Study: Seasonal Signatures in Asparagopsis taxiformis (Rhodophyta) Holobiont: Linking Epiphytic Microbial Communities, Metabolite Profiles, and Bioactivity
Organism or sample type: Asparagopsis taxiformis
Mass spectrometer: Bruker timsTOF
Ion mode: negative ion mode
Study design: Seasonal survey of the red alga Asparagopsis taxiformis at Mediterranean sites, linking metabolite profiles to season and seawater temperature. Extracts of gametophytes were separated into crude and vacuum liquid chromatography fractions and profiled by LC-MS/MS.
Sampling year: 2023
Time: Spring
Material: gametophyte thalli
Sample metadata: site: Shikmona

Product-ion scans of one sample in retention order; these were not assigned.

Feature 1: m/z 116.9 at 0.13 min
mz[116.9]=100

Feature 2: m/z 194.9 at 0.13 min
mz[176.9]=100

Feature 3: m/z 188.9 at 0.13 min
mz[126.9]=100

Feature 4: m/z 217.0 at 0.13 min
mz[172.8]=100

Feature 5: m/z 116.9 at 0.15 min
mz[100.9]=44
mz[116.9]=100

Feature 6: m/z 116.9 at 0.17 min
mz[116.9]=100

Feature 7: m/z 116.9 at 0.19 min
mz[116.9]=100

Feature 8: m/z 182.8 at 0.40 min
mz[182.8]=100

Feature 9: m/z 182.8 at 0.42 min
mz[182.8]=100

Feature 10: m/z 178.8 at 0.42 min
mz[160.8]=30
mz[178.8]=100

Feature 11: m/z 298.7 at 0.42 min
mz[127.0]=100
mz[217.0]=84
mz[252.8]=86

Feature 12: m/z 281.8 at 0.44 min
mz[117.0]=15
mz[180.8]=100

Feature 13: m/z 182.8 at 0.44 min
mz[182.8]=100

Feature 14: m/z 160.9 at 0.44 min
mz[160.8]=100

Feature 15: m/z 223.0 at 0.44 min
mz[141.0]=100
mz[142.0]=5

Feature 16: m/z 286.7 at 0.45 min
mz[113.0]=4
mz[132.9]=10
mz[182.8]=100
mz[184.8]=48

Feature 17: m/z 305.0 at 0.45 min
mz[141.0]=100

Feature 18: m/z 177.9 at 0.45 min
mz[160.8]=100

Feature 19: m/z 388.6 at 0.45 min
mz[141.0]=57
mz[144.0]=4
mz[180.8]=16
mz[182.8]=100
mz[184.8]=64
mz[288.7]=5

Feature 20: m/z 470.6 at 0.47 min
mz[141.0]=38
mz[142.0]=4
mz[163.9]=10
mz[180.8]=40
mz[182.8]=100
mz[184.8]=35
mz[284.7]=7
mz[286.7]=7

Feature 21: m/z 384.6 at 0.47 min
mz[141.0]=14
mz[180.8]=100
mz[182.8]=77
mz[184.8]=26
mz[286.7]=5

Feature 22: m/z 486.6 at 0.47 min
mz[160.9]=10
mz[180.8]=100
mz[182.8]=75
mz[184.8]=16
mz[282.7]=11
mz[284.7]=11

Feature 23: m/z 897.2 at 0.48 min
mz[165.9]=32
mz[180.8]=61
mz[182.8]=100
mz[184.8]=77
mz[284.7]=24
mz[388.6]=35
mz[390.6]=20
mz[486.6]=34
mz[488.6]=89
mz[490.5]=47
mz[492.5]=58
mz[494.5]=31
mz[594.4]=21
mz[630.5]=21

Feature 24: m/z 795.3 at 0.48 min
mz[165.9]=38
mz[180.8]=51
mz[182.8]=90
mz[184.8]=34
mz[284.7]=26
mz[388.6]=37
mz[448.7]=26
mz[466.6]=27
mz[488.5]=52
mz[490.5]=100
mz[492.5]=53
mz[494.5]=33
mz[590.5]=41
mz[620.7]=25

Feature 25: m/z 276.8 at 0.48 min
mz[138.9]=34
mz[172.8]=100
mz[184.8]=51

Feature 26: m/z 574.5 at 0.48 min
mz[162.9]=37
mz[163.9]=22
mz[165.9]=11
mz[180.8]=34
mz[182.8]=100
mz[184.8]=29
mz[230.8]=6
mz[282.7]=6
mz[284.7]=23
mz[288.7]=7
mz[386.6]=7
mz[388.6]=21
mz[390.6]=11
mz[390.7]=7

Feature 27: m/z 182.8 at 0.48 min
mz[175.7]=5
mz[182.5]=2
mz[182.8]=100

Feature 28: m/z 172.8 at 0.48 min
mz[128.9]=100
mz[149.5]=6
mz[172.8]=65

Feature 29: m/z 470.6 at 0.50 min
mz[138.9]=6
mz[141.0]=47
mz[163.9]=17
mz[165.9]=9
mz[180.8]=41
mz[182.8]=100
mz[184.8]=66
mz[220.8]=12
mz[230.8]=20
mz[284.7]=5
mz[286.7]=8

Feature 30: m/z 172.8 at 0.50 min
mz[128.9]=100
mz[148.0]=4
mz[172.8]=71

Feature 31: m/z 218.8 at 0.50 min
mz[126.9]=8
mz[174.8]=100

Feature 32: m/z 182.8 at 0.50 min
mz[182.7]=6
mz[182.8]=100

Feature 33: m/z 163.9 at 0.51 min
mz[118.9]=100

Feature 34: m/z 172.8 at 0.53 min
mz[119.9]=6
mz[126.9]=16
mz[128.9]=92
mz[159.8]=8
mz[172.8]=7
mz[172.8]=100
mz[173.0]=5

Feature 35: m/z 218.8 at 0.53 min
mz[126.9]=11
mz[174.8]=100

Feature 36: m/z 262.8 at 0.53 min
mz[126.9]=100
mz[218.8]=47
mz[220.8]=6

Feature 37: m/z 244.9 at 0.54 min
mz[124.0]=24
mz[126.9]=100
mz[162.9]=23
mz[162.9]=70

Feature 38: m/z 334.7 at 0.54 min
mz[126.7]=4
mz[126.9]=100
mz[334.7]=15

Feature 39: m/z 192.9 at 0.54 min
mz[120.9]=100
mz[192.9]=10

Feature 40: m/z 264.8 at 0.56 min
mz[126.9]=100
mz[182.8]=15
mz[220.8]=71

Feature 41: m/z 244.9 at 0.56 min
mz[118.9]=40
mz[124.8]=22
mz[126.9]=100
mz[162.9]=94
mz[182.8]=37

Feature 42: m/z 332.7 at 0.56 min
mz[126.9]=100
mz[332.7]=15

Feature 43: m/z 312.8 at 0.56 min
mz[126.9]=100

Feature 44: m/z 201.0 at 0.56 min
mz[118.9]=100
mz[157.0]=54

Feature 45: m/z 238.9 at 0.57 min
mz[107.0]=97
mz[238.8]=100

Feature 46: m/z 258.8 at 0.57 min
mz[198.8]=100

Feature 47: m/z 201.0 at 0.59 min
mz[157.0]=100

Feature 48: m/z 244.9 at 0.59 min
mz[126.9]=100
mz[129.0]=48
mz[162.9]=75
mz[169.0]=53

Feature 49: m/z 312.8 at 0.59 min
mz[126.9]=100

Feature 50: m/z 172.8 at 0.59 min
mz[128.9]=76
mz[172.8]=100

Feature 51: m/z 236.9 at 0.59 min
mz[147.0]=100

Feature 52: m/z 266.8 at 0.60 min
mz[126.9]=100
mz[184.8]=45
mz[208.1]=40

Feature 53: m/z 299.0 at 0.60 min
mz[126.9]=12
mz[157.0]=7
mz[158.0]=5
mz[170.8]=7
mz[172.8]=24
mz[173.0]=25
mz[175.0]=25
mz[176.0]=6
mz[182.8]=11
mz[216.8]=6
mz[217.0]=100
mz[218.0]=15

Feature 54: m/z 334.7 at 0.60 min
mz[126.9]=100
mz[156.9]=7
mz[334.7]=24

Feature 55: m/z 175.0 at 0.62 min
mz[130.9]=55
mz[133.0]=100
mz[174.8]=86

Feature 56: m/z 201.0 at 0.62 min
mz[117.0]=56
mz[118.0]=67
mz[118.9]=100

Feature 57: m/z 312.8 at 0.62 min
mz[126.9]=100

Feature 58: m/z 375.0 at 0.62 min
mz[175.0]=39
mz[217.0]=100
mz[218.0]=36

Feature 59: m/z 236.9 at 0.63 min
mz[126.9]=100

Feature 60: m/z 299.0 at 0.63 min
mz[126.9]=15
mz[129.3]=8
mz[172.8]=15
mz[173.0]=29
mz[175.0]=28
mz[217.0]=100
mz[252.8]=10

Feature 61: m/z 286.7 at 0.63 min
mz[126.9]=4
mz[146.9]=1
mz[182.8]=1
mz[203.2]=2
mz[272.6]=1
mz[286.7]=100

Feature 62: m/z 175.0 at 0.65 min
mz[133.0]=100

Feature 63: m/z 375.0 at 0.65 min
mz[126.9]=17
mz[175.0]=25
mz[217.0]=100

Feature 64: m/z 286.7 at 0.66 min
mz[126.9]=5
mz[286.7]=100

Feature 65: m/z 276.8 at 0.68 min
mz[126.9]=100
mz[276.8]=76

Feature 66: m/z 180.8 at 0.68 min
mz[100.9]=41
mz[180.8]=100

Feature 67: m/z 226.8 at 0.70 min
mz[100.9]=45
mz[126.9]=55
mz[226.8]=100

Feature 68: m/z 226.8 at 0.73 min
mz[226.8]=100

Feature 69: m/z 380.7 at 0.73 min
mz[126.9]=100
mz[380.7]=15

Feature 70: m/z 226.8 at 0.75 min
mz[100.9]=26
mz[126.9]=25
mz[226.8]=100

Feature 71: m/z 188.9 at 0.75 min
mz[126.9]=100

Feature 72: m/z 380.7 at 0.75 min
mz[126.9]=100
mz[380.7]=13

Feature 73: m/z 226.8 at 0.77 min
mz[126.9]=36
mz[226.8]=100

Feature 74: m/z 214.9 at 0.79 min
mz[170.8]=100
mz[214.9]=57

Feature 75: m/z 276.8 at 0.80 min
mz[126.9]=100
mz[276.8]=56

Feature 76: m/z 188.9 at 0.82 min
mz[126.9]=100

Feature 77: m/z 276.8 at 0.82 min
mz[126.9]=100
mz[276.8]=27

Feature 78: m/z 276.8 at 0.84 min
mz[126.9]=100
mz[276.8]=48

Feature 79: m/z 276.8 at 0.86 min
mz[126.9]=100
mz[276.8]=52

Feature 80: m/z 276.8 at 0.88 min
mz[126.9]=100
mz[276.8]=39

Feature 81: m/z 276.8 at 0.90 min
mz[126.9]=100
mz[276.8]=31

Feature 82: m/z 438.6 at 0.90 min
mz[126.9]=11
mz[311.7]=100
mz[313.7]=25
mz[438.6]=28

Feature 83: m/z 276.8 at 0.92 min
mz[126.9]=100
mz[276.8]=55

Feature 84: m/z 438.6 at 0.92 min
mz[126.9]=11
mz[311.7]=100
mz[313.7]=27
mz[438.6]=27

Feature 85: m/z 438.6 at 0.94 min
mz[126.9]=5
mz[311.7]=100
mz[313.7]=21
mz[438.6]=29

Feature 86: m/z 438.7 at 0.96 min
mz[126.9]=15
mz[311.7]=100
mz[313.7]=30
mz[438.6]=30

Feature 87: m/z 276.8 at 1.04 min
mz[126.9]=100
mz[276.8]=34

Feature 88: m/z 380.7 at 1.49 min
mz[126.9]=100
mz[380.7]=7

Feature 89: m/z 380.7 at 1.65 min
mz[126.9]=100
mz[380.7]=18

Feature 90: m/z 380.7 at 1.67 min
mz[126.9]=100
mz[380.7]=11

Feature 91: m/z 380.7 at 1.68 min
mz[126.9]=100
mz[380.7]=19
